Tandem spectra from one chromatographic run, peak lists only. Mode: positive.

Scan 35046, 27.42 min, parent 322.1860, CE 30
strong (>30%): 59.5512 99.0442 100.4575 116.8746 196.8187

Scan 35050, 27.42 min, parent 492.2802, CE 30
strong (>30%): 59.0602 85.8955 88.1121 99.0435 99.0802 281.7084 294.3432 367.6807

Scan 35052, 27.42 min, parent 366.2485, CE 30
strong (>30%): 123.0420 128.0169 186.0287 221.0332 235.7747 284.3199 330.0457 337.3236 339.3811 355.1428

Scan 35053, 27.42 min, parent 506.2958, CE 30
strong (>30%): 88.1120 97.0646 99.0442 101.0597 151.0757 421.9518

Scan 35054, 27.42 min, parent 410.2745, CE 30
strong (>30%): 50.2764 58.7718 74.5116 81.1155 98.6875

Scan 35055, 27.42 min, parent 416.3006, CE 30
strong (>30%): 88.1119 102.1274 145.1353
medium (5-30%): 55.9882

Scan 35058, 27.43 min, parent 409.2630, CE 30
strong (>30%): 91.3456 130.7085 156.1722 179.4024 301.4097

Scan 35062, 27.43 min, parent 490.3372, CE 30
strong (>30%): 88.1121 248.9819
medium (5-30%): 62.9336 351.0822

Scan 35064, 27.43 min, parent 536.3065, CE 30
strong (>30%): 59.0603 88.1118 94.1282 97.0651 230.9080 421.2614

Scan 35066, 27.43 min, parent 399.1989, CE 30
strong (>30%): 77.7715 114.2343 135.5870 156.8800 167.3147 184.9453

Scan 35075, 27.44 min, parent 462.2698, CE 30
strong (>30%): 88.1122 97.0646 99.0439 102.1275 115.0750 122.9389 125.0189

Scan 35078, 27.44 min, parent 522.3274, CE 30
strong (>30%): 57.9143 97.0647 108.9974 116.3750 213.7022 331.4687

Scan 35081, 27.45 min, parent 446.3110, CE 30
strong (>30%): 88.1121 102.1277 112.9844 125.8949 259.0915 283.0515

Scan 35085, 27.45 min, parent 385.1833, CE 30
strong (>30%): 88.1116 97.0649 98.9079 109.0650 123.0412 135.9379 136.1218 165.0473

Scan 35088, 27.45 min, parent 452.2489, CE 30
strong (>30%): 59.0604 100.9295 104.9490 142.1070 203.8297

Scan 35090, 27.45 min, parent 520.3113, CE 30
strong (>30%): 56.6178 62.8527 81.2771 88.1118 107.3780 111.8981 130.5430 143.6301 189.9541 221.4296

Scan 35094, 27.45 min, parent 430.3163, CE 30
strong (>30%): 88.1120 169.2576 354.4687
medium (5-30%): 58.6018 115.0403 123.4759 132.3265 216.4027

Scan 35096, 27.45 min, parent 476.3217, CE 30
strong (>30%): 59.0601 77.8771 83.8691 88.1121 98.9904 108.1067 412.8485

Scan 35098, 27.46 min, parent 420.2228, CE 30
strong (>30%): 59.0605 88.1121 97.0646 99.0439 337.2195

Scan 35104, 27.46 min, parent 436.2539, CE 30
strong (>30%): 54.2129 74.0964 115.0757 121.2084 226.1490

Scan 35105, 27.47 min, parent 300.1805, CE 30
strong (>30%): 289.0206

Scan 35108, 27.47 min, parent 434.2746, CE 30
strong (>30%): 74.0964 88.1120 97.0646
medium (5-30%): 132.8308

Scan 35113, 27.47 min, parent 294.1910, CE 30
strong (>30%): 53.5597 54.7568 97.0658 114.6972 142.9982 164.2782 173.4155 185.0342

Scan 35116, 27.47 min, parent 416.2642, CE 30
strong (>30%): 74.0766 75.0272 88.1120 92.0104 92.0241 146.0004 182.9386

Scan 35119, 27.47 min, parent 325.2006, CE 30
strong (>30%): 64.3197 66.5038 67.6591 123.0803

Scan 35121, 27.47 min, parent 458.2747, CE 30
strong (>30%): 51.5968 59.0600 59.8151 61.2874 75.6469 88.1121 93.4261 114.1685 199.9372

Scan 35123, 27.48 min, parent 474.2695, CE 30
strong (>30%): 88.1121 176.1230 235.5651 309.5649
medium (5-30%): 55.8913 323.4946

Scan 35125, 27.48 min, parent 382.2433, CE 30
strong (>30%): 52.9730 83.9881 268.7499 325.3510

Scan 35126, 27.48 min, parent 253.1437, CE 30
strong (>30%): 51.2444 58.1503 76.7856 85.6808 113.0597 155.6510 253.1409

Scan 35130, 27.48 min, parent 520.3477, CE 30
strong (>30%): 59.0604 88.1121 97.0647 99.0440 199.9523 414.7632

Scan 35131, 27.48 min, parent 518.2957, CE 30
strong (>30%): 88.1121 99.0450 130.8862 171.0973 381.3174

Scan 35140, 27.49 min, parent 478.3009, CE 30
strong (>30%): 76.0929 88.1120 97.0645 99.0439 111.0799 381.9439

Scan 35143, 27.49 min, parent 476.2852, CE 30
strong (>30%): 88.1117 99.0436 132.1756 170.9593 191.7896 198.0359 313.8852 322.9461

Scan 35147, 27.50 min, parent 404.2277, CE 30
strong (>30%): 55.9250 88.1122 115.0755 399.7929
medium (5-30%): 122.0217

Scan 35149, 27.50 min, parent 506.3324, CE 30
strong (>30%): 88.1121
medium (5-30%): 55.1059 65.5085 101.0599 270.7126

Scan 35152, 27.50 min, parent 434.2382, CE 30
strong (>30%): 59.0603 74.0963 88.1120 99.0445

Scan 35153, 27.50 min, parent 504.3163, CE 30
strong (>30%): 59.0605 88.1119 99.0437 111.0795 138.8277 203.9023 239.8369
medium (5-30%): 439.0690

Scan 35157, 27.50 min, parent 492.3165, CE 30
strong (>30%): 59.0603 88.1120 97.0647 101.0602 228.0861 464.9170

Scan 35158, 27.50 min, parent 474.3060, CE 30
strong (>30%): 59.0602 88.1120 97.0644 123.0801 420.8510

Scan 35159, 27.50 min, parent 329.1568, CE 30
strong (>30%): 74.0959 124.0965 198.8628 204.7582 255.1221 307.3740

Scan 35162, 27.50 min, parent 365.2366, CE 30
strong (>30%): 59.0604 71.0746 81.9597 99.0442 201.8735

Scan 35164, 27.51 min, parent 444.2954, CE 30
strong (>30%): 88.1124 102.1277 146.8768 210.0031

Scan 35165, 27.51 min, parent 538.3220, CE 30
strong (>30%): 59.2828 91.4532 103.9950 133.6782 313.7743 488.5610

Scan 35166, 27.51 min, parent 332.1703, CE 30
strong (>30%): 88.1122 92.8753 100.0143 113.0594 169.0866

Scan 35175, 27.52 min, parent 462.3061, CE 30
strong (>30%): 88.1123 106.9476 115.0756 123.0802 316.9202 361.2981

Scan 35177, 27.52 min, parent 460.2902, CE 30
strong (>30%): 59.0603 88.1119 97.0650 102.1284 119.0853 227.0163 354.7527 397.3050

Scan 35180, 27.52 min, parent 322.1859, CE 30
strong (>30%): 68.6562 73.5344 113.0589 125.9364 221.6544 247.8776

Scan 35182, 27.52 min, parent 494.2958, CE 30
strong (>30%): 63.5145 69.7123 81.8846 88.6482 97.0644 115.0754 118.2632 157.4496 207.5542

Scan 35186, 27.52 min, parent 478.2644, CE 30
strong (>30%): 59.0606 97.0648 123.0807 165.1149 208.2588 374.0722

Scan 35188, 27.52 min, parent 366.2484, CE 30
strong (>30%): 53.4728 202.5050 214.6316 231.6385

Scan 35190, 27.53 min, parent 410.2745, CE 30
strong (>30%): 80.1153 216.7970 231.1108 403.3375

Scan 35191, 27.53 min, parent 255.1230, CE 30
strong (>30%): 65.0895 70.9091 123.0810 135.0279 137.0622 195.1368 237.1855

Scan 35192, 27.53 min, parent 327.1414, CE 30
strong (>30%): 69.1762 75.6524 82.4874 90.9464 205.6789 315.7722

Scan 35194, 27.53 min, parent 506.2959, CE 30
strong (>30%): 57.9593 88.1119 97.0643 99.0442

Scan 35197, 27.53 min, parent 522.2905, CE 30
strong (>30%): 88.1119 97.0650 99.0442 125.8944 251.8719 273.2316

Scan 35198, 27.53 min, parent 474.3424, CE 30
strong (>30%): 58.9410 59.0606 78.0455 88.1122 244.0313 470.1601

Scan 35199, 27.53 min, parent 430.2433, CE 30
strong (>30%): 88.1119
medium (5-30%): 102.1277 123.0795 123.1574

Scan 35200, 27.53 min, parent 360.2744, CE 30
strong (>30%): 88.1117 91.4550 99.0442 290.3841

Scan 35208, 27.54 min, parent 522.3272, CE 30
strong (>30%): 80.9270 97.0651 115.0759 126.0183

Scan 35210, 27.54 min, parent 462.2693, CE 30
strong (>30%): 88.1120 97.0644 99.0808 102.1273 292.0615 297.7513

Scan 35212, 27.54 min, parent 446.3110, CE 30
strong (>30%): 59.0604 88.1121 372.9754 415.9255

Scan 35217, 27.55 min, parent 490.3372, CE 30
strong (>30%): 88.1122 112.4285 187.9559 380.6758

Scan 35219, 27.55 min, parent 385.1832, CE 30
strong (>30%): 97.0649 123.0412 328.7831 348.9490

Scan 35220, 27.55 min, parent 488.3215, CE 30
strong (>30%): 59.0604 88.1122 97.0643 102.1278

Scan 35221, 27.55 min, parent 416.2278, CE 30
strong (>30%): 55.9971 88.1120 102.1139 122.9126

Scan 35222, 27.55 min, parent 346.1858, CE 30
strong (>30%): 74.0962 88.0953 101.9409 123.0815 253.0846

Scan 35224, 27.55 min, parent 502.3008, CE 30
strong (>30%): 88.1117 161.0585 292.8807 420.7559

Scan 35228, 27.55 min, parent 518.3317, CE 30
strong (>30%): 59.0602 88.1120 199.0999 499.8918 501.3349

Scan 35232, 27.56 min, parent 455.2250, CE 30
strong (>30%): 59.0605 60.5324

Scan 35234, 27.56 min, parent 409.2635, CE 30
strong (>30%): 52.1337 62.3191 97.0644 107.9765 121.2023 386.7026 405.5386

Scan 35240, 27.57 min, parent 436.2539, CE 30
strong (>30%): 69.9077 97.0650 99.0436 108.1055 204.8972 283.1763

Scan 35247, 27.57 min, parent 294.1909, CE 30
strong (>30%): 70.8260

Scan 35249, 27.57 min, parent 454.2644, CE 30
strong (>30%): 51.3512 64.1982 251.2502 302.3596 398.0846

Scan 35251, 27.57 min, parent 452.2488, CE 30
strong (>30%): 54.2673 61.2596 97.0647 107.3376 285.3928

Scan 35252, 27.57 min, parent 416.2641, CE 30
strong (>30%): 74.0966 88.1118
medium (5-30%): 165.9547 400.6897

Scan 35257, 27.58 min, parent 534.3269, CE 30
strong (>30%): 59.0604 97.0651 154.3492 190.6406 259.2614

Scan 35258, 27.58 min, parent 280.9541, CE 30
strong (>30%): 104.9920
medium (5-30%): 67.8941 70.0624 93.0248 125.9762

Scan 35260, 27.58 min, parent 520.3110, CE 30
strong (>30%): 56.0071 88.1119 97.0645 299.7574

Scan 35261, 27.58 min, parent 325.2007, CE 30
strong (>30%): 67.8917 123.0804 243.2817

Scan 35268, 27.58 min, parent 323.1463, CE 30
strong (>30%): 58.1385 71.2284 85.1642 105.2020 127.3410 199.8325 323.1496

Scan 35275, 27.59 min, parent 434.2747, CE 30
strong (>30%): 59.0605 64.9111 74.0964 88.1119 123.0798 432.2264

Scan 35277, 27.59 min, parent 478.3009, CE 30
strong (>30%): 88.1119 95.8918 97.0646 99.0441 113.0604 169.0879 192.0268 246.1189 427.8757

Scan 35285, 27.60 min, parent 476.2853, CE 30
strong (>30%): 88.1120 97.0646 113.0592 149.8424 289.1519

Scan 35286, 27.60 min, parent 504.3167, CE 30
strong (>30%): 88.1121 97.0639 169.0856 314.6765 325.7355 373.8860

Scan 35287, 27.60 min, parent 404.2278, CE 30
strong (>30%): 66.0828 87.3109 88.1122 97.0649
medium (5-30%): 180.3941

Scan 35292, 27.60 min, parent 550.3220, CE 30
strong (>30%): 80.4626 118.6866 170.6052 209.0812 401.5669

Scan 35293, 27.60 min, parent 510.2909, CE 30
strong (>30%): 104.5530 109.5775 126.2607 176.2285 399.4817 430.0101

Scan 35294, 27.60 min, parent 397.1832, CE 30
strong (>30%): 67.2748 73.5262 91.8821 103.7905

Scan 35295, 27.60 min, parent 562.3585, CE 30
strong (>30%): 76.9612 88.1121 99.0444 113.0601 123.0800

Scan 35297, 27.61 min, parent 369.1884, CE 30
strong (>30%): 52.0374 64.4221 90.7970 98.5384 101.8837 119.0647 130.4465 158.5946 182.6182 206.5429

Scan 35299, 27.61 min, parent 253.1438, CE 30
strong (>30%): 54.7221 72.1457 74.1476 97.6051 101.7029 116.0397 194.4577 253.1420

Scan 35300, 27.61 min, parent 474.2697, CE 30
strong (>30%): 58.5183 68.3301 88.1121 101.0594 283.0400

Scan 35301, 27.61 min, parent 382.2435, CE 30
strong (>30%): 106.3331 137.3828 328.7561 370.1049

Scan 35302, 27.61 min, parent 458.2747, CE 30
strong (>30%): 88.1119 102.1278 153.8229 190.7988

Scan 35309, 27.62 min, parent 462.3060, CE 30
strong (>30%): 59.0602 88.1120 102.1276 113.0593 115.0749 147.8412 244.2910 419.1664

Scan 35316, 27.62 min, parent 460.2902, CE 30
strong (>30%): 59.0354 60.9392 68.0500 74.0963 88.1122 102.1278 119.0857 235.1263 275.9779 303.2994

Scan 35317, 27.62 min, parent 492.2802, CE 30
strong (>30%): 59.0489 59.0600 88.1121 97.0648 115.0754 313.9099

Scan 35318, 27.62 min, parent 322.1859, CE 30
strong (>30%): 57.0334 111.0809 113.1435 209.1761

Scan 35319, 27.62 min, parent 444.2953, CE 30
strong (>30%): 74.1025 88.1118 114.9883 327.0296 337.3517

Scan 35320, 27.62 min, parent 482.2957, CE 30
strong (>30%): 60.6168 99.0436 122.0055 123.7416 138.3383 345.1730

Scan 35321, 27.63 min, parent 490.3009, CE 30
strong (>30%): 88.1119 97.0646 99.0440
medium (5-30%): 59.0606 97.8729 123.0800 126.8359

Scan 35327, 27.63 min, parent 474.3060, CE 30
strong (>30%): 88.1121 144.8281 230.0132 351.2591 375.2189 429.7054

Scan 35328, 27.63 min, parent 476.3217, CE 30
strong (>30%): 56.1828 57.1434 59.7498 88.1121 90.1712 109.0646 123.0799 168.5846 381.4773

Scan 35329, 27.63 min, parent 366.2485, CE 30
strong (>30%): 67.8790 70.4245 70.5550 147.3825 147.8347 208.7433

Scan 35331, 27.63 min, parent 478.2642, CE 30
strong (>30%): 57.9138 59.0604 61.0859 88.1120 97.0646 99.0442 100.0451 111.0810 121.0646

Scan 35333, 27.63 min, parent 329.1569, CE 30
strong (>30%): 58.5995 80.5709 111.2161 190.3033 329.1550

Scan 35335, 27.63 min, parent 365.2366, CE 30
strong (>30%): 98.3359 130.2555 180.0192 239.9510

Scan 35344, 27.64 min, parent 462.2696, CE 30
strong (>30%): 88.1119 97.0644 99.0442 101.0596 102.1278 105.1310 229.1189

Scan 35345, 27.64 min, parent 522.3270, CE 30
strong (>30%): 88.1123 97.0646 236.1322 258.0284

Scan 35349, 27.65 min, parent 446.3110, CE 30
strong (>30%): 88.1121 100.9406 102.1278 285.0972
medium (5-30%): 173.0903

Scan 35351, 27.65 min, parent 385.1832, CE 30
strong (>30%): 58.9001 59.0310 96.8596 97.0653 98.9607 310.3127 311.9338

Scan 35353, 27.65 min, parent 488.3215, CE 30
strong (>30%): 63.7242 67.3562 85.0966 88.1119 120.7582 167.1070 265.5421

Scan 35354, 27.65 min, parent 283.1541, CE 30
strong (>30%): 50.6114 78.6637 101.1987 104.9923 120.2465 123.0809 283.1508

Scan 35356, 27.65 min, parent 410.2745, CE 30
strong (>30%): 64.9062 88.1122 123.0800 143.0148 304.9204

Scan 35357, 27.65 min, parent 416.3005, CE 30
strong (>30%): 55.8900 74.0435 74.0963 88.1119 96.9870 157.8325
medium (5-30%): 137.0602 277.7933

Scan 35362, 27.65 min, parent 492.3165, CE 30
strong (>30%): 59.0604 67.9576 97.0644 99.0439 376.3038 473.0883

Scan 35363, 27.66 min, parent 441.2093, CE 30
strong (>30%): 72.7043 82.4184 117.8064 119.7718 119.8455 288.4725

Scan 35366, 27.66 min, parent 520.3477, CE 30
strong (>30%): 97.0646 123.0802 147.9621 185.0931

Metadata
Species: Caenorhabditis elegans
Mass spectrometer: Thermo Orbitrap ID-X Tribrid
Study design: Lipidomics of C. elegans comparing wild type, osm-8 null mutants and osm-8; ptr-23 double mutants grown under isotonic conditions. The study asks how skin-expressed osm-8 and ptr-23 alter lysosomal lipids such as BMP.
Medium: NGM plates with OP50, 51 mM NaCl
Genotype: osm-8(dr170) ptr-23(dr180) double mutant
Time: day 1 adult
Material: whole worms (day 1 adults)
Method: positive mode lipidomics, C18
Data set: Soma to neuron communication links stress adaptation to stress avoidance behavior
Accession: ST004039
